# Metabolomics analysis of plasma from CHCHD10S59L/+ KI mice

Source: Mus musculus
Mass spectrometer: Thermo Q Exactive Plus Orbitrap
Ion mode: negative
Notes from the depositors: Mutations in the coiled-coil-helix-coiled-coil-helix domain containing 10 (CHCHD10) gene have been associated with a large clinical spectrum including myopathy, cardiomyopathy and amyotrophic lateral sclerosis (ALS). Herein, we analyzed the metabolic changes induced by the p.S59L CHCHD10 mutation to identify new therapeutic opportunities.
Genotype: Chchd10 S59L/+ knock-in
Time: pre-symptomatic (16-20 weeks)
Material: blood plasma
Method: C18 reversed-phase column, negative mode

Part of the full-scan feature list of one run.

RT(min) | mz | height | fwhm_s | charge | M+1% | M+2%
13.34 | 632.319 | 8.5e6 | 10 | - | - | -
13.35 | 529.281 | 7.8e6 | 3 | 1 | 35 | 7
13.37 | 633.323 | 2.7e6 | 10 | - | - | -
13.37 | 700.307 | 2.4e6 | 14 | - | - | -
13.45 | 498.290 | 2.4e6 | 7 | - | - | -
13.46 | 271.228 | 3.8e6 | 3 | 1 | 19 | 1
13.47 | 429.286 | 1.2e6 | 3 | 1 | 31 | -
13.49 | 117.918 | 1.3e6 | 5 | - | - | -
13.52 | 441.253 | 1.3e6 | 22 | - | - | -
13.52 | 378.919 | 1.2e6 | 10 | - | - | -
13.54 | 316.948 | 2.0e6 | 10 | 1 | 7 | -
13.54 | 310.932 | 1.4e6 | 9 | - | - | -
13.54 | 117.918 | 1.4e6 | 2 | - | - | -
13.56 | 116.920 | 5.8e6 | 85 | - | - | -
13.56 | 117.918 | 1.5e6 | 6 | - | - | -
13.60 | 540.331 | 1.4e8 | 9 | 1 | 28 | 5
13.62 | 116.920 | 3.6e6 | 2 | - | - | -
13.64 | 480.310 | 2.7e6 | 8 | 1 | 27 | -
13.65 | 608.319 | 1.2e7 | 12 | 1 | 29 | -
13.65 | 676.307 | 3.2e6 | 14 | 1 | 29 | 7
13.65 | 530.303 | 1.7e6 | 10 | - | - | -
13.66 | 529.282 | 3.9e6 | 6 | 1 | 31 | 6
13.67 | 591.351 | 1.3e6 | 8 | 1 | 24 | 5
13.68 | 590.347 | 4.2e6 | 8 | - | - | -
13.72 | 327.127 | 1.2e6 | 3 | 1 | 16 | -
13.79 | 299.260 | 5.1e6 | 3 | 1 | 20 | 2
13.79 | 117.918 | 1.6e6 | 2 | - | - | -
13.80 | 301.218 | 4.6e6 | 3 | 1 | 21 | 3
13.84 | 277.218 | 1.6e6 | 4 | 1 | 26 | -
13.84 | 117.918 | 1.2e6 | 3 | - | - | -
13.85 | 566.347 | 5.2e7 | 9 | 1 | 31 | 6
13.85 | 634.335 | 6.8e6 | 9 | 1 | 31 | -
13.86 | 681.297 | 7.5e6 | 3 | 1 | 36 | 9
13.86 | 702.323 | 2.2e6 | 9 | 1 | 35 | -
13.90 | 497.397 | 3.2e6 | 2 | 1 | 29 | 5
13.90 | 583.343 | 1.9e6 | 3 | 1 | 38 | 9
13.91 | 117.918 | 1.4e6 | 3 | - | - | -
13.95 | 117.918 | 1.3e6 | 3 | - | - | -
14.00 | 353.143 | 6.0e6 | 2 | 1 | 24 | 3
14.00 | 341.143 | 4.5e6 | 3 | 1 | 21 | 4
14.00 | 117.927 | 2.9e6 | 15 | - | - | -
14.01 | 130.943 | 3.9e7 | 4 | - | - | -
14.01 | 128.949 | 1.7e6 | 4 | - | - | -
14.01 | 89.023 | 1.4e6 | 45 | - | - | -
14.01 | 117.924 | 1.4e6 | 4 | - | - | -
14.01 | 253.217 | 3.8e6 | 2 | 1 | 18 | -
14.01 | 378.919 | 1.8e6 | 12 | - | - | -
14.01 | 241.217 | 1.4e6 | 2 | 1 | 21 | -
14.01 | 311.169 | 6.4e6 | 34 | 1 | 18 | 5
14.02 | 115.920 | 1.6e8 | 4 | - | - | -
14.02 | 116.927 | 2.4e7 | 24 | - | - | -
14.02 | 116.920 | 1.8e7 | 4 | - | - | -
14.02 | 99.925 | 8.8e6 | 5 | - | - | -
14.02 | 113.925 | 8.5e6 | 4 | - | - | -
14.02 | 132.922 | 4.7e6 | 4 | - | - | -
14.02 | 117.918 | 4.7e6 | 4 | 1 | 4 | -
14.02 | 131.943 | 3.9e6 | 4 | 1 | 9 | -
14.02 | 310.931 | 1.7e6 | 18 | - | - | -
14.02 | 114.933 | 1.3e6 | 8 | - | - | -
14.02 | 144.922 | 4.0e6 | 6 | 1 | 2 | -
14.03 | 736.139 | 1.8e6 | 26 | 1 | 54 | 18
14.03 | 718.248 | 1.6e6 | 7 | 1 | 33 | 13
14.04 | 514.285 | 9.5e7 | 7 | 1 | 29 | 4
14.04 | 582.273 | 1.1e7 | 8 | 1 | 30 | 5
14.04 | 650.260 | 3.7e6 | 7 | 1 | 33 | 7
14.05 | 349.275 | 1.6e6 | 3 | 1 | 23 | -
14.06 | 554.347 | 1.9e6 | 7 | 1 | 28 | 6
14.06 | 664.421 | 1.6e6 | 5 | - | - | -
14.14 | 327.233 | 4.8e7 | 2 | 1 | 23 | 3
14.14 | 395.221 | 5.9e6 | 3 | 1 | 23 | 6
14.14 | 463.209 | 1.9e6 | 2 | 1 | 27 | 8
14.15 | 117.918 | 1.6e6 | 5 | - | - | -
14.17 | 303.234 | 3.3e7 | 2 | 1 | 22 | 3
14.17 | 371.221 | 4.7e6 | 3 | 1 | 22 | 3
14.17 | 439.209 | 1.4e6 | 3 | 1 | 25 | 7
14.20 | 279.233 | 2.6e7 | 2 | 1 | 19 | 2
14.20 | 347.221 | 5.2e6 | 3 | 1 | 22 | -
14.20 | 379.159 | 5.6e6 | 3 | 1 | 23 | 3
14.20 | 415.209 | 3.3e6 | 3 | 1 | 21 | 4
14.20 | 409.192 | 1.8e6 | 4 | 1 | 19 | -
14.20 | 117.918 | 1.4e6 | 2 | - | - | -
14.20 | 483.196 | 1.3e6 | 3 | 1 | 31 | -
14.23 | 597.359 | 1.7e6 | 3 | 1 | 42 | 12
14.23 | 511.412 | 1.7e6 | 2 | 1 | 32 | 6
14.28 | 117.918 | 1.6e6 | 4 | - | - | -
14.32 | 852.562 | 1.6e6 | 6 | 1 | 49 | 15
14.36 | 329.249 | 1.5e6 | 2 | 1 | 26 | 3
14.38 | 117.918 | 1.3e6 | 3 | - | - | -
14.39 | 568.363 | 6.7e7 | 6 | 1 | 30 | 6
14.39 | 636.350 | 8.7e6 | 6 | 1 | 31 | 7
14.39 | 327.291 | 7.8e6 | 2 | 1 | 21 | 2
14.39 | 704.338 | 2.8e6 | 6 | 1 | 32 | -
14.39 | 395.278 | 1.3e6 | 2 | 1 | 23 | -
14.44 | 255.233 | 5.2e6 | 3 | 1 | 16 | 1
14.44 | 323.221 | 3.1e6 | 3 | 1 | 20 | 3
14.44 | 391.208 | 1.9e6 | 3 | 1 | 17 | 2
14.44 | 385.191 | 1.3e6 | 3 | 1 | 21 | -
14.45 | 355.159 | 5.1e6 | 4 | 1 | 21 | 3
14.50 | 117.918 | 1.3e6 | 1 | - | - | -
14.51 | 117.918 | 1.5e6 | 1 | - | - | -
14.55 | 305.249 | 1.2e6 | 2 | 1 | 26 | -
14.56 | 117.918 | 1.5e6 | 5 | - | - | -
14.60 | 382.177 | 1.3e6 | 2 | 1 | 10 | -
14.60 | 485.212 | 1.3e6 | 3 | 1 | 26 | 5
14.61 | 281.249 | 1.7e7 | 3 | 1 | 17 | 2
14.61 | 349.236 | 4.1e6 | 3 | 1 | 21 | 2
14.61 | 417.224 | 3.0e6 | 3 | 1 | 22 | 3
14.61 | 381.174 | 5.1e6 | 2 | - | - | -
14.61 | 411.207 | 1.5e6 | 4 | 1 | 23 | 3
14.66 | 117.918 | 1.5e6 | 4 | - | - | -
14.70 | 294.183 | 1.7e6 | 26 | - | - | -
14.70 | 117.918 | 1.6e6 | 9 | - | - | -
14.71 | 293.180 | 1.2e7 | 26 | - | - | -
14.91 | 117.918 | 1.7e6 | 14 | - | - | -
14.93 | 437.307 | 2.5e6 | 2 | 1 | 32 | 6
14.93 | 355.322 | 1.5e6 | 2 | 1 | 25 | 4
15.05 | 283.265 | 2.8e6 | 3 | 1 | 19 | 2
15.05 | 351.252 | 1.2e6 | 3 | 1 | 20 | -
15.06 | 383.190 | 4.0e6 | 3 | 1 | 25 | 3
15.09 | 447.135 | 3.7e6 | 13 | 1 | 22 | -
15.09 | 653.303 | 1.3e6 | 15 | - | - | -
15.11 | 834.552 | 1.9e6 | 5 | 1 | 45 | -
15.13 | 568.363 | 1.6e6 | 18 | 1 | 33 | 9
15.23 | 832.536 | 2.3e6 | 8 | 1 | 48 | -
15.33 | 498.290 | 1.6e6 | 15 | 1 | 28 | -
15.37 | 325.185 | 3.4e6 | 41 | - | - | -
15.46 | 818.557 | 1.6e6 | 6 | 1 | 46 | -
15.49 | 564.345 | 2.6e6 | 2 | 1 | 39 | -
15.67 | 860.567 | 1.3e6 | 8 | 1 | 49 | -
15.73 | 457.373 | 7.8e6 | 6 | 1 | 33 | 4
15.87 | 498.290 | 1.7e6 | 16 | 1 | 29 | -
15.87 | 131.943 | 1.2e6 | 47 | - | - | -
16.03 | 337.206 | 2.4e6 | 34 | - | - | -
16.18 | 535.386 | 1.6e6 | 62 | - | - | -
16.30 | 519.391 | 1.4e6 | 3 | 1 | 34 | -
16.38 | 115.919 | 1.3e8 | 2 | - | - | -
16.38 | 130.943 | 3.1e7 | 2 | 1 | 1 | 3
16.38 | 116.920 | 1.5e7 | 2 | 1 | 8 | 1
16.38 | 99.925 | 8.3e6 | 3 | - | - | -
16.38 | 113.925 | 6.8e6 | 2 | - | - | -
16.38 | 117.918 | 3.9e6 | 2 | 1 | 3 | -
16.38 | 132.922 | 3.6e6 | 2 | - | - | -
16.38 | 131.943 | 3.6e6 | 2 | 1 | 7 | -
16.38 | 530.271 | 2.9e6 | 2 | 1 | 42 | 11
16.38 | 485.273 | 2.5e6 | 2 | - | - | -
16.38 | 381.232 | 2.2e6 | 2 | 1 | 17 | 4
16.38 | 337.206 | 1.8e6 | 2 | 1 | 18 | 26
16.38 | 486.281 | 1.5e6 | 2 | 1 | 38 | 8
16.38 | 128.949 | 1.4e6 | 2 | - | - | -
16.38 | 550.405 | 1.4e6 | 3 | 1 | 21 | -
